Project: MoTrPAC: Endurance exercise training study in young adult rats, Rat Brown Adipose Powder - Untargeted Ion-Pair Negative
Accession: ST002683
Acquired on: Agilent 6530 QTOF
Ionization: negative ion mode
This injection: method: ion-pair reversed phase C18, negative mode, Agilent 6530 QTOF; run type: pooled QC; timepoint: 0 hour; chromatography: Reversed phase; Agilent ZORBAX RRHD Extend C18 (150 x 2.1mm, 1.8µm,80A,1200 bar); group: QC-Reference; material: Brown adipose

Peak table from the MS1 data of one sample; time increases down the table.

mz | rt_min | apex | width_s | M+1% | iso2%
537.078 | 6.45 | 2.0e3 | 6 | - | -
346.990 | 6.47 | 7.6e3 | 5 | - | -
395.055 | 6.47 | 4.7e3 | 5 | - | -
459.005 | 6.47 | 4.2e3 | 8 | - | -
348.984 | 6.47 | 3.8e3 | 6 | - | -
458.059 | 6.47 | 3.7e3 | 5 | - | -
283.041 | 6.47 | 3.3e3 | 6 | - | -
526.170 | 6.47 | 3.3e3 | 6 | - | -
513.029 | 6.47 | 2.4e3 | 6 | - | -
461.034 | 6.47 | 2.0e3 | 8 | - | -
613.065 | 6.47 | 1.9e3 | 5 | - | -
441.030 | 6.49 | 6.3e3 | 7 | - | -
471.041 | 6.49 | 4.6e3 | 6 | - | -
483.018 | 6.49 | 4.1e3 | 10 | - | -
365.044 | 6.49 | 3.7e3 | 6 | - | -
292.934 | 6.49 | 3.6e3 | 5 | - | -
252.980 | 6.49 | 3.4e3 | 5 | - | -
426.994 | 6.49 | 3.3e3 | 6 | - | -
446.991 | 6.49 | 3.0e3 | 19 | - | -
206.961 | 6.49 | 2.8e3 | 10 | - | -
428.991 | 6.49 | 2.6e3 | 5 | - | -
148.980 | 6.49 | 2.6e3 | 9 | - | -
431.025 | 6.49 | 2.5e3 | 6 | - | -
447.047 | 6.49 | 2.4e3 | 9 | - | -
404.947 | 6.49 | 2.1e3 | 7 | - | -
314.980 | 6.49 | 2.0e3 | 10 | - | -
433.009 | 6.49 | 1.9e3 | 10 | - | -
316.979 | 6.50 | 7.6e3 | 21 | - | -
287.052 | 6.50 | 6.0e3 | 6 | - | -
450.975 | 6.50 | 4.2e3 | 13 | - | -
401.015 | 6.50 | 4.1e3 | 10 | - | -
444.962 | 6.50 | 2.9e3 | 9 | - | -
370.965 | 6.50 | 2.9e3 | 5 | - | -
559.006 | 6.50 | 2.8e3 | 9 | - | -
417.035 | 6.50 | 2.7e3 | 15 | - | -
405.002 | 6.50 | 2.5e3 | 13 | - | -
565.016 | 6.50 | 2.3e3 | 12 | - | -
523.032 | 6.50 | 2.3e3 | 10 | - | -
186.993 | 6.50 | 2.2e3 | 9 | - | -
320.996 | 6.50 | 2.0e3 | 8 | - | -
453.007 | 6.52 | 7.1e3 | 11 | 16 | -
204.965 | 6.52 | 6.8e3 | 11 | - | -
111.020 | 6.52 | 5.0e3 | 6 | - | -
286.969 | 6.52 | 4.5e3 | 13 | - | -
368.971 | 6.52 | 4.4e3 | 11 | - | -
528.994 | 6.52 | 4.1e3 | 10 | 27 | -
335.033 | 6.52 | 3.9e3 | 11 | - | -
535.010 | 6.52 | 3.8e3 | 12 | - | -
526.960 | 6.52 | 2.7e3 | 10 | - | -
338.960 | 6.52 | 2.6e3 | 8 | - | -
288.963 | 6.52 | 2.6e3 | 8 | - | -
532.979 | 6.52 | 2.5e3 | 15 | - | -
399.064 | 6.52 | 2.2e3 | 6 | - | -
386.977 | 6.52 | 2.1e3 | 5 | - | -
610.994 | 6.52 | 2.0e3 | 8 | - | -
420.967 | 6.52 | 1.9e3 | 12 | - | -
411.020 | 6.54 | 7.8e3 | 10 | - | -
180.921 | 6.54 | 3.0e3 | 9 | - | -
446.955 | 6.54 | 2.1e3 | 10 | - | -
306.952 | 6.54 | 2.1e3 | 11 | - | -
487.006 | 6.54 | 2.0e3 | 7 | - | -
318.975 | 6.55 | 3.5e3 | 11 | - | -
334.978 | 6.55 | 3.5e3 | 20 | - | -
540.972 | 6.55 | 3.3e3 | 17 | - | -
436.946 | 6.55 | 2.9e3 | 16 | - | -
493.020 | 6.55 | 2.8e3 | 15 | - | -
362.954 | 6.55 | 2.7e3 | 10 | - | -
259.022 | 6.55 | 2.6e3 | 20 | - | -
311.013 | 6.55 | 2.2e3 | 8 | - | -
182.917 | 6.55 | 2.1e3 | 11 | - | -
394.962 | 6.55 | 2.0e3 | 8 | - | -
617.012 | 6.55 | 1.9e3 | 9 | - | -
229.012 | 6.57 | 3.3e3 | 6 | - | -
499.035 | 6.57 | 2.5e3 | 8 | - | -
192.959 | 6.57 | 2.4e3 | 12 | - | -
562.987 | 6.57 | 2.4e3 | 18 | - | -
388.956 | 6.57 | 2.4e3 | 7 | - | -
408.986 | 6.57 | 1.9e3 | 8 | - | -
374.937 | 6.57 | 1.9e3 | 9 | - | -
486.944 | 6.57 | 1.9e3 | 10 | - | -
289.033 | 6.59 | 4.8e3 | 7 | - | -
358.947 | 6.59 | 3.6e3 | 18 | - | -
377.055 | 6.59 | 3.6e3 | 6 | - | -
276.942 | 6.59 | 3.5e3 | 17 | - | -
400.975 | 6.59 | 3.2e3 | 7 | - | -
258.991 | 6.59 | 3.1e3 | 6 | - | -
445.012 | 6.59 | 2.8e3 | 5 | - | -
622.975 | 6.59 | 2.2e3 | 17 | - | -
458.966 | 6.59 | 2.1e3 | 5 | - | -
210.930 | 6.59 | 2.1e3 | 17 | - | -
463.011 | 6.60 | 5.9e3 | 18 | - | -
347.043 | 6.60 | 3.3e3 | 7 | - | -
200.955 | 6.60 | 3.2e3 | 8 | - | -
364.967 | 6.60 | 3.1e3 | 7 | - | -
323.002 | 6.60 | 2.8e3 | 4 | - | -
282.958 | 6.60 | 2.5e3 | 16 | - | -
404.959 | 6.60 | 2.3e3 | 5 | - | -
475.020 | 6.60 | 1.9e3 | 10 | - | -
96.970 | 6.62 | 7.2e3 | 12 | - | -
236.972 | 6.62 | 7.0e3 | 24 | - | -
287.023 | 6.62 | 3.9e3 | 7 | - | -
598.955 | 6.62 | 3.0e3 | 9 | - | -
476.964 | 6.62 | 2.1e3 | 10 | - | -
369.028 | 6.62 | 2.0e3 | 4 | - | -
553.073 | 6.62 | 2.0e3 | 4 | - | -
491.112 | 6.64 | 4.9e3 | 7 | - | -
315.096 | 6.64 | 4.9e3 | 7 | - | -
283.067 | 6.64 | 3.4e3 | 5 | - | -
531.091 | 6.64 | 3.0e3 | 5 | - | -
158.939 | 6.64 | 2.0e3 | 22 | - | -
94.925 | 6.65 | 6.9e3 | 8 | - | -
263.036 | 6.65 | 6.2e3 | 7 | 23 | -
445.066 | 6.65 | 6.0e3 | 9 | - | -
225.064 | 6.65 | 5.3e3 | 6 | - | -
307.067 | 6.65 | 5.2e3 | 8 | - | -
99.926 | 6.65 | 5.1e3 | 53 | - | -
461.046 | 6.65 | 5.0e3 | 10 | - | -
543.047 | 6.65 | 4.4e3 | 9 | - | -
409.167 | 6.65 | 3.9e3 | 5 | - | -
589.137 | 6.65 | 3.3e3 | 6 | - | -
319.025 | 6.65 | 3.3e3 | 6 | - | -
419.027 | 6.65 | 3.0e3 | 7 | - | -
485.063 | 6.65 | 2.9e3 | 9 | - | -
649.071 | 6.65 | 2.2e3 | 7 | - | -
317.090 | 6.65 | 2.2e3 | 4 | - | -
604.971 | 6.65 | 2.0e3 | 8 | - | -
367.088 | 6.67 | 6.9e3 | 7 | 20 | 36
525.078 | 6.67 | 6.7e3 | 8 | - | -
146.983 | 6.67 | 6.0e3 | 16 | - | -
407.172 | 6.67 | 5.9e3 | 5 | - | -
379.045 | 6.67 | 5.8e3 | 7 | - | -
449.091 | 6.67 | 5.6e3 | 8 | - | -
346.297 | 6.67 | 5.3e3 | 66 | - | -
505.139 | 6.67 | 4.7e3 | 6 | - | -
116.972 | 6.67 | 4.4e3 | 16 | - | -
587.143 | 6.67 | 4.2e3 | 5 | - | -
507.136 | 6.67 | 4.1e3 | 4 | - | -
342.999 | 6.67 | 3.9e3 | 5 | - | -
301.051 | 6.67 | 3.8e3 | 12 | - | -
391.081 | 6.67 | 3.7e3 | 10 | - | -
567.066 | 6.67 | 3.4e3 | 9 | - | -
323.039 | 6.67 | 3.2e3 | 5 | - | -
511.157 | 6.67 | 3.0e3 | 6 | - | -
473.084 | 6.67 | 3.0e3 | 5 | - | -
383.049 | 6.67 | 2.9e3 | 9 | - | -
399.025 | 6.67 | 2.7e3 | 8 | - | -
119.947 | 6.67 | 2.7e3 | 8 | - | -
397.098 | 6.67 | 2.4e3 | 4 | - | -
337.027 | 6.67 | 2.3e3 | 9 | - | -
513.152 | 6.67 | 2.3e3 | 4 | - | -
601.060 | 6.67 | 2.2e3 | 5 | - | -
555.086 | 6.67 | 2.2e3 | 8 | - | -
373.047 | 6.67 | 2.2e3 | 6 | - | -
309.062 | 6.67 | 2.1e3 | 5 | - | -
481.096 | 6.67 | 2.1e3 | 4 | - | -
479.100 | 6.67 | 1.9e3 | 7 | - | -
418.979 | 6.67 | 1.9e3 | 9 | - | -
519.059 | 6.67 | 1.9e3 | 7 | - | -
563.097 | 6.67 | 1.9e3 | 5 | - | -
116.051 | 6.69 | 3.0e3 | 5 | - | -
493.112 | 6.69 | 2.7e3 | 8 | - | -
625.047 | 6.69 | 2.4e3 | 10 | - | -
619.034 | 6.69 | 2.2e3 | 7 | - | -
321.017 | 6.69 | 1.9e3 | 9 | - | -
523.113 | 6.69 | 1.9e3 | 7 | - | -
663.008 | 6.69 | 1.9e3 | 9 | - | -
487.103 | 6.70 | 5.9e3 | 7 | - | -
405.098 | 6.70 | 5.5e3 | 6 | - | -
411.115 | 6.70 | 3.7e3 | 8 | - | -
331.106 | 6.70 | 3.1e3 | 6 | - | -
535.001 | 6.70 | 3.0e3 | 7 | - | -
368.154 | 6.70 | 2.9e3 | 23 | - | -
427.019 | 6.70 | 2.4e3 | 9 | - | -
162.889 | 6.70 | 1.9e3 | 9 | - | -
117.929 | 6.72 | 3.7e3 | 21 | - | -
569.103 | 6.72 | 3.2e3 | 7 | - | -
522.972 | 6.72 | 2.9e3 | 11 | - | -
216.854 | 6.72 | 2.7e3 | 34 | - | -
476.142 | 6.72 | 1.9e3 | 18 | - | -
585.001 | 6.72 | 1.8e3 | 6 | - | -
385.021 | 6.74 | 6.3e3 | 20 | - | -
543.011 | 6.74 | 3.6e3 | 12 | - | -
458.973 | 6.74 | 3.2e3 | 5 | - | -
484.976 | 6.74 | 2.8e3 | 11 | - | -
118.927 | 6.74 | 2.3e3 | 15 | - | -
497.035 | 6.74 | 1.8e3 | 6 | - | -
498.985 | 6.75 | 6.8e3 | 20 | - | -
356.995 | 6.75 | 6.7e3 | 4 | - | -
432.981 | 6.75 | 6.6e3 | 5 | - | -
514.983 | 6.75 | 5.8e3 | 6 | - | -
416.981 | 6.75 | 5.5e3 | 21 | - | -
382.051 | 6.75 | 4.3e3 | 6 | - | -
392.965 | 6.75 | 4.0e3 | 20 | - | -
394.956 | 6.75 | 3.3e3 | 4 | - | -
482.981 | 6.75 | 3.2e3 | 11 | - | -
596.985 | 6.75 | 3.0e3 | 17 | - | -
598.965 | 6.75 | 2.3e3 | 7 | - | -
399.983 | 6.75 | 2.3e3 | 18 | - | -
228.964 | 6.75 | 2.2e3 | 5 | - | -
478.967 | 6.75 | 2.1e3 | 9 | - | -
